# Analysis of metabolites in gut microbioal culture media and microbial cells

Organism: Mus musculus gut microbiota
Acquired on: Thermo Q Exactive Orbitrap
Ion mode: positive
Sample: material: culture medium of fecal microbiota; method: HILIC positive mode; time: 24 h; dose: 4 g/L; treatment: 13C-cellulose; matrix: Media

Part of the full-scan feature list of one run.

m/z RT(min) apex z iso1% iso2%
347.3202 2.04 2.6e6 - - -
179.1557 2.04 2.5e6 - - -
346.3080 2.04 2.4e6 - - -
279.2814 2.04 2.2e6 - - -
293.2695 2.04 1.8e6 - - -
408.3445 2.04 1.8e6 - - -
300.2832 2.04 1.7e6 - - -
277.2159 2.04 1.6e6 - - -
293.2107 2.04 1.5e6 - - -
197.1665 2.04 1.3e6 - - -
279.2902 2.04 1.2e6 - - -
246.1520 2.04 1.1e6 - - -
175.1882 2.04 1.1e6 - - -
102.1091 2.04 1.1e6 - - -
327.2766 2.04 1.0e6 - - -
406.3289 2.04 9.7e5 - - -
309.2644 2.04 8.7e5 - - -
330.3219 2.04 8.5e5 - - -
345.3046 2.04 8.2e5 - - -
251.2003 2.04 8.1e5 - - -
329.3096 2.04 6.9e5 - - -
812.5627 2.04 6.3e5 - - -
72.0714 2.04 6.1e5 - - -
328.3060 2.04 5.6e5 - - -
327.1910 2.06 4.9e6 - - -
328.2782 2.06 3.6e6 - - -
297.2997 2.06 2.5e6 - - -
308.2520 2.06 2.1e6 - - -
324.2465 2.06 1.5e6 - - -
314.2621 2.06 1.5e6 - - -
224.2128 2.06 1.4e6 - - -
447.0988 2.06 1.3e6 - - -
296.2520 2.06 1.3e6 - - -
196.1904 2.06 1.3e6 - - -
89.1059 2.06 1.2e6 - - -
211.2094 2.06 1.1e6 - - -
343.2433 2.06 1.0e6 - - -
330.2643 2.06 1.0e6 - - -
277.2657 2.06 9.7e5 - - -
249.2433 2.06 9.6e5 - - -
